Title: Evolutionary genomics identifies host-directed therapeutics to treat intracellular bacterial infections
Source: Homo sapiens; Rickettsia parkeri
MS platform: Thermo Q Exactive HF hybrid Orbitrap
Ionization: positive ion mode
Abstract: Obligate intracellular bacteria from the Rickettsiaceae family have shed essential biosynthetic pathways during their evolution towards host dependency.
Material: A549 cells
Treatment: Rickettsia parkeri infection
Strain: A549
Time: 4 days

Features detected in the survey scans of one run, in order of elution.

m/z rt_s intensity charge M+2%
994.877 681 4.5e6 1 -
603.534 681 4.1e6 1 -
578.522 681 2.3e6 - -
904.339 681 1.4e6 - -
930.332 681 9.3e5 - -
1026.942 682 1.1e7 1 -
935.804 682 8.9e6 1 -
239.212 682 1.4e6 2 -
424.363 682 1.3e6 - -
903.271 682 1.1e6 - -
931.337 682 1.1e6 - -
1085.929 682 1.6e6 - -
537.537 682 1.2e6 - -
1040.958 683 9.4e6 - -
1042.965 683 3.1e6 1 -
301.788 683 3.0e6 - -
808.775 683 1.9e6 1 -
937.804 684 1.3e6 - -
1021.898 684 1.2e6 - -
918.798 684 1.1e6 - -
1041.962 684 7.2e6 - -
1022.951 684 1.6e6 - -
1084.926 684 1.5e6 - -
575.503 684 1.0e6 - -
961.820 684 5.5e6 1 16
950.855 684 1.6e6 1 -
987.835 685 2.9e6 - -
1020.893 685 2.0e6 - -
866.818 685 1.2e6 1 -
239.219 685 1.0e6 2 -
1110.941 685 9.5e5 - -
239.463 685 9.0e5 - -
552.507 685 1.1e6 - -
900.839 686 6.3e6 1 -
874.824 686 5.1e6 1 -
1058.910 686 4.9e6 1 -
927.858 686 2.0e6 - -
1376.301 686 9.2e5 1 -
893.836 687 6.8e6 1 -
1052.958 687 4.2e6 1 -
369.352 687 2.7e6 1 -
815.746 687 2.3e6 - -
988.834 687 1.9e6 - -
882.876 687 1.2e6 - -
819.780 687 7.6e6 1 23
949.928 687 1.2e6 - -
902.852 687 1.1e6 - -
872.814 687 9.4e5 - -
551.503 688 2.7e6 - -
892.830 688 1.1e7 - -
867.778 688 9.3e6 1 21
845.796 688 6.4e6 1 23
1066.974 688 4.1e6 1 -
841.762 688 1.0e7 1 18
880.869 688 4.9e6 1 -
793.765 688 2.4e6 1 -
871.811 688 1.4e6 - -
909.895 688 1.2e6 - -
883.752 688 1.1e6 1 -
894.884 689 5.9e6 1 21
926.854 689 2.5e6 - -
892.868 689 2.4e6 1 -
921.859 689 1.6e6 - -
935.912 689 1.4e6 - -
816.750 689 1.3e6 1 -
953.873 689 9.9e5 - -
947.875 690 1.4e6 - -
591.571 690 4.2e6 - -
1079.977 690 1.9e6 - -
923.803 690 1.2e6 - -
549.488 690 1.2e6 - -
962.857 690 1.1e6 - -
958.918 690 3.2e6 1 -
1014.851 690 1.3e6 - -
617.587 690 1.0e6 - -
565.551 691 4.6e6 1 10
973.938 691 3.0e6 - -
1078.974 691 2.3e6 - -
949.819 691 1.4e6 1 -
1092.989 692 2.7e6 1 -
1013.851 692 2.2e6 - -
592.575 692 2.0e6 1 -
952.870 692 1.2e6 - -
535.509 692 1.7e6 1 -
301.798 693 9.7e5 - -
1119.005 694 1.0e6 - -
1039.866 694 9.2e5 - -
893.793 694 4.1e6 1 19
984.933 694 1.8e6 1 -
775.716 694 1.6e6 - -
972.933 695 4.2e6 - -
964.870 695 8.9e6 - -
990.885 695 3.3e6 - -
774.713 695 2.2e6 - -
943.809 695 1.1e6 - -
1104.989 695 9.8e5 - -
998.951 696 3.3e6 1 -
824.807 696 1.5e6 1 -
945.822 696 9.0e5 - -
919.808 696 3.6e6 1 21
